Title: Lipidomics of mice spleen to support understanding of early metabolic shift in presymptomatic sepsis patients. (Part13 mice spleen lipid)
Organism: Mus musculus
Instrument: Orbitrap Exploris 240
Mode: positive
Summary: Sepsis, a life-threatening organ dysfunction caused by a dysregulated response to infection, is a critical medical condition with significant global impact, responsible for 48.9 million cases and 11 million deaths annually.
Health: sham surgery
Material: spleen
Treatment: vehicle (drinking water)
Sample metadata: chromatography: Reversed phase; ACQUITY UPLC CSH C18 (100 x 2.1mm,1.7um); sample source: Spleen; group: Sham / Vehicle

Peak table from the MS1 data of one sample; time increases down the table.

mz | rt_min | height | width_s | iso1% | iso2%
429.089 | 10.51 | 1.4e6 | 9 | - | -
371.101 | 10.51 | 1.2e6 | 12 | - | -
1012.304 | 10.51 | 1.1e6 | 11 | 72 | -
227.450 | 10.51 | 8.1e5 | 10 | - | -
770.605 | 10.51 | 6.1e5 | 5 | - | -
1033.312 | 10.51 | 5.1e5 | 5 | - | -
790.535 | 10.52 | 3.8e6 | 12 | 63 | 22
963.252 | 10.52 | 2.2e6 | 9 | - | -
1000.464 | 10.52 | 1.3e6 | 7 | - | -
249.576 | 10.52 | 1.1e6 | 10 | - | -
445.120 | 10.52 | 9.5e5 | 7 | - | -
668.618 | 10.52 | 8.6e5 | 11 | - | -
249.826 | 10.52 | 8.3e5 | 10 | - | -
250.325 | 10.52 | 5.9e5 | 10 | - | -
1276.931 | 10.53 | 8.4e5 | 8 | - | -
779.594 | 10.53 | 8.3e5 | 9 | - | -
250.076 | 10.53 | 8.2e5 | 11 | - | -
415.037 | 10.53 | 8.1e5 | 7 | - | -
1024.216 | 10.53 | 8.0e5 | 12 | - | -
269.978 | 10.53 | 7.5e5 | 6 | - | -
746.560 | 10.53 | 5.2e5 | 7 | - | -
203.086 | 10.54 | 3.1e6 | 10 | - | -
752.564 | 10.54 | 1.9e6 | 11 | 36 | -
967.248 | 10.54 | 1.1e6 | 5 | - | -
341.018 | 10.54 | 8.1e5 | 8 | - | -
249.568 | 10.54 | 7.4e5 | 10 | - | -
266.999 | 10.54 | 3.5e5 | 5 | - | -
703.414 | 10.56 | 2.4e6 | 10 | - | -
1014.304 | 10.56 | 9.7e5 | 10 | - | -
225.043 | 10.56 | 9.7e5 | 8 | - | -
1387.984 | 10.56 | 8.0e5 | 5 | - | -
852.508 | 10.56 | 7.6e5 | 12 | - | -
249.819 | 10.56 | 7.3e5 | 10 | - | -
361.026 | 10.56 | 7.2e5 | 11 | - | -
964.252 | 10.57 | 2.8e6 | 10 | 79 | -
998.181 | 10.57 | 2.8e6 | 10 | - | -
1031.317 | 10.57 | 2.6e6 | 12 | 41 | -
1001.178 | 10.57 | 1.8e6 | 10 | - | -
1275.928 | 10.57 | 1.1e6 | 8 | - | -
1432.003 | 10.57 | 9.2e5 | 3 | - | -
772.566 | 10.57 | 8.2e5 | 6 | - | -
848.506 | 10.57 | 6.7e5 | 10 | - | -
665.496 | 10.57 | 6.4e5 | 3 | - | -
1414.010 | 10.57 | 6.1e5 | 7 | - | -
778.589 | 10.58 | 1.3e6 | 8 | - | -
1326.897 | 10.58 | 5.3e5 | 4 | - | -
709.556 | 10.58 | 5.1e5 | 5 | - | -
744.553 | 10.59 | 3.6e6 | 12 | 50 | -
1363.855 | 10.59 | 2.8e6 | 7 | 80 | 49
1384.972 | 10.59 | 2.6e6 | 7 | 89 | 55
721.507 | 10.59 | 1.9e6 | 12 | - | -
749.551 | 10.59 | 6.3e5 | 6 | - | -
300.062 | 10.59 | 5.1e5 | 5 | - | -
704.413 | 10.60 | 6.6e5 | 12 | - | -
1049.200 | 10.60 | 5.1e5 | 9 | - | -
748.585 | 10.61 | 4.1e6 | 12 | 50 | -
1403.004 | 10.61 | 1.1e6 | 10 | - | -
927.253 | 10.61 | 5.3e5 | 9 | - | -
1372.965 | 10.62 | 2.7e6 | 7 | 31 | -
694.496 | 10.62 | 1.7e6 | 12 | 61 | -
792.603 | 10.62 | 4.7e5 | 5 | - | -
735.573 | 10.63 | 3.9e5 | 10 | - | -
214.918 | 10.64 | 3.7e5 | 21 | - | -
610.625 | 10.66 | 6.0e5 | 8 | - | -
928.252 | 10.66 | 4.8e5 | 5 | - | -
537.535 | 10.69 | 6.1e5 | 9 | - | -
820.622 | 10.70 | 1.6e6 | 13 | 59 | -
949.198 | 10.70 | 3.6e5 | 9 | - | -
816.549 | 10.71 | 3.9e5 | 7 | - | -
790.612 | 10.72 | 4.6e5 | 14 | 37 | -
1013.263 | 10.73 | 8.9e5 | 10 | 88 | 53
1012.262 | 10.73 | 8.4e5 | 10 | - | -
540.535 | 10.74 | 5.2e5 | 10 | 44 | -
989.235 | 10.75 | 1.1e6 | 11 | 45 | 17
1040.307 | 10.75 | 6.9e5 | 6 | 96 | -
744.591 | 10.78 | 1.1e6 | 15 | 44 | -
862.251 | 10.88 | 1.3e6 | 9 | 87 | 71
1040.326 | 10.88 | 4.0e5 | 21 | - | -
876.266 | 10.90 | 4.4e5 | 10 | - | -
608.525 | 10.91 | 5.3e5 | 11 | 42 | -
817.193 | 10.91 | 4.5e5 | 9 | - | -
822.637 | 10.92 | 3.9e6 | 15 | 49 | 13
855.150 | 10.92 | 4.3e5 | 9 | 72 | 65
910.217 | 10.92 | 4.2e5 | 11 | 80 | 76
818.194 | 10.92 | 4.1e5 | 9 | 77 | -
613.481 | 10.92 | 3.9e5 | 11 | - | -
676.589 | 10.94 | 1.9e6 | 9 | 45 | 12
865.250 | 10.94 | 4.8e5 | 9 | - | -
690.603 | 10.94 | 4.3e5 | 9 | 49 | -
877.267 | 10.94 | 3.9e5 | 9 | - | -
617.514 | 10.95 | 6.0e5 | 10 | 42 | -
1105.172 | 10.95 | 4.8e5 | 16 | - | -
662.572 | 10.96 | 3.8e6 | 11 | 48 | 11
774.601 | 10.96 | 2.4e6 | 21 | 50 | 15
1256.003 | 10.96 | 9.0e5 | 7 | 92 | 37
766.536 | 10.96 | 7.8e5 | 11 | 44 | -
723.599 | 10.96 | 6.6e5 | 13 | - | -
836.617 | 10.98 | 1.0e6 | 13 | 55 | -
771.571 | 10.98 | 3.8e5 | 12 | - | -
1160.232 | 10.98 | 3.3e5 | 11 | 83 | 98
794.607 | 10.99 | 1.4e6 | 11 | 53 | -
742.573 | 10.99 | 9.0e5 | 15 | 49 | -
1106.170 | 10.99 | 5.4e5 | 13 | 71 | 45
1104.173 | 10.99 | 5.0e5 | 13 | - | -
834.599 | 11.03 | 5.3e5 | 9 | - | -
878.245 | 11.04 | 1.1e6 | 9 | 77 | 63
371.240 | 11.05 | 5.0e5 | 17 | 21 | -
774.541 | 11.06 | 1.1e6 | 11 | 48 | -
798.541 | 11.07 | 5.3e5 | 13 | 57 | -
784.561 | 11.07 | 4.5e5 | 10 | 51 | -
768.589 | 11.11 | 2.1e6 | 12 | 46 | -
670.188 | 11.14 | 3.7e6 | 10 | 63 | 51
774.253 | 11.14 | 9.4e5 | 10 | 74 | 53
968.206 | 11.16 | 1.6e6 | 10 | 90 | 85
782.569 | 11.16 | 3.4e5 | 15 | 48 | -
1088.250 | 11.19 | 4.9e5 | 23 | 61 | 38
1100.267 | 11.20 | 1.5e6 | 24 | 97 | 108
1086.249 | 11.20 | 5.0e5 | 25 | - | -
1072.234 | 11.21 | 1.3e6 | 12 | 97 | 95
800.617 | 11.21 | 4.3e5 | 28 | - | -
1087.251 | 11.24 | 5.0e5 | 25 | - | -
824.616 | 11.25 | 1.3e6 | 13 | 61 | -
838.632 | 11.26 | 2.0e6 | 23 | 58 | -
778.573 | 11.34 | 2.1e6 | 29 | - | -
851.253 | 11.35 | 3.4e5 | 16 | - | -
779.578 | 11.39 | 1.0e6 | 20 | - | -
850.251 | 11.39 | 4.3e5 | 18 | - | -
876.267 | 11.41 | 3.5e5 | 11 | - | -
855.150 | 11.42 | 1.1e6 | 11 | 81 | 76
817.193 | 11.43 | 9.0e5 | 11 | 78 | 68
862.251 | 11.44 | 2.0e6 | 9 | 73 | 62
712.289 | 11.45 | 2.9e6 | 10 | 64 | 45
772.622 | 11.53 | 2.5e6 | 19 | 51 | 15
1058.256 | 11.55 | 5.8e5 | 11 | 97 | 90
754.575 | 11.58 | 2.6e6 | 12 | 46 | -
984.237 | 11.61 | 1.6e6 | 12 | 98 | 87
658.541 | 11.62 | 3.9e5 | 11 | 42 | -
864.648 | 11.63 | 4.0e5 | 17 | - | -
822.637 | 11.65 | 1.1e6 | 16 | 56 | 14
774.253 | 11.66 | 7.2e5 | 20 | 74 | 56
708.512 | 11.72 | 1.7e6 | 13 | 52 | 13
766.612 | 11.72 | 4.7e5 | 17 | - | -
702.544 | 11.73 | 3.0e6 | 13 | 44 | 11
1100.266 | 11.73 | 1.1e6 | 19 | 94 | 96
801.620 | 11.73 | 5.3e5 | 15 | 35 | -
663.454 | 11.74 | 3.0e6 | 12 | 46 | 13
722.529 | 11.74 | 9.2e5 | 14 | 56 | 39
800.616 | 11.78 | 1.1e6 | 15 | - | -
794.569 | 11.80 | 1.4e6 | 12 | 52 | 16
1044.204 | 11.81 | 3.8e6 | 17 | 97 | 94
770.570 | 11.81 | 2.8e6 | 11 | 46 | 13
780.590 | 11.81 | 1.3e6 | 15 | 49 | 14
1086.249 | 11.82 | 3.3e5 | 17 | 98 | 98
1072.234 | 11.85 | 9.0e5 | 19 | 88 | 91
684.557 | 11.88 | 3.6e5 | 15 | 51 | -
1192.316 | 11.93 | 3.7e5 | 11 | - | -
1190.316 | 11.94 | 3.4e5 | 11 | - | -
1134.254 | 11.95 | 4.9e5 | 13 | 92 | 103
790.508 | 11.95 | 4.0e5 | 13 | - | -
774.541 | 11.96 | 1.2e6 | 13 | 49 | 22
1191.317 | 11.96 | 4.0e5 | 11 | - | -
734.569 | 11.99 | 2.0e6 | 3 | 45 | -
760.585 | 11.99 | 1.5e6 | 3 | 45 | -
786.601 | 11.99 | 1.4e6 | 3 | 48 | -
810.601 | 11.99 | 1.3e6 | 3 | 56 | -
758.569 | 11.99 | 1.2e6 | 3 | 52 | -
782.568 | 11.99 | 1.2e6 | 3 | - | -
768.554 | 11.99 | 8.4e5 | 5 | - | -
812.616 | 11.99 | 6.4e5 | 9 | 46 | -
784.583 | 11.99 | 6.2e5 | 4 | - | -
794.606 | 11.99 | 3.7e5 | 3 | - | -
788.269 | 12.05 | 1.1e6 | 10 | 67 | 57
785.653 | 12.06 | 1.9e6 | 14 | - | -
772.621 | 12.07 | 2.4e6 | 15 | 46 | 13
778.575 | 12.10 | 3.1e6 | 13 | 51 | -
1040.299 | 12.10 | 9.5e5 | 14 | 101 | 94
786.656 | 12.10 | 9.4e5 | 13 | 29 | 6
848.653 | 12.10 | 5.9e5 | 13 | 50 | 16
728.559 | 12.10 | 5.9e5 | 22 | 50 | -
864.648 | 12.10 | 4.2e5 | 16 | - | -
1012.268 | 12.11 | 3.4e6 | 11 | 88 | 83
704.559 | 12.12 | 7.3e5 | 15 | - | -
1026.282 | 12.13 | 1.1e6 | 11 | 84 | 86
1005.167 | 12.13 | 7.6e5 | 12 | 96 | 97
1016.266 | 12.15 | 8.7e5 | 12 | 44 | -
783.573 | 12.15 | 3.4e5 | 14 | - | -
705.562 | 12.16 | 3.3e5 | 16 | - | -
908.239 | 12.17 | 2.8e6 | 11 | 90 | -
1009.165 | 12.17 | 3.4e5 | 15 | - | -
784.582 | 12.20 | 6.7e5 | 13 | 40 | -
910.238 | 12.21 | 2.1e6 | 12 | 58 | 32
1044.204 | 12.23 | 4.4e6 | 13 | 96 | 87
1100.266 | 12.23 | 1.4e6 | 13 | 102 | 101
1086.249 | 12.24 | 3.5e5 | 11 | 100 | 95
1072.234 | 12.26 | 8.8e5 | 12 | 86 | 87
610.221 | 12.28 | 1.6e6 | 13 | 62 | 44
740.266 | 12.29 | 1.2e6 | 11 | 66 | 57
1193.316 | 12.29 | 4.1e5 | 11 | - | -
1190.316 | 12.32 | 5.1e5 | 11 | 114 | -
1162.286 | 12.32 | 4.4e5 | 7 | 91 | 98
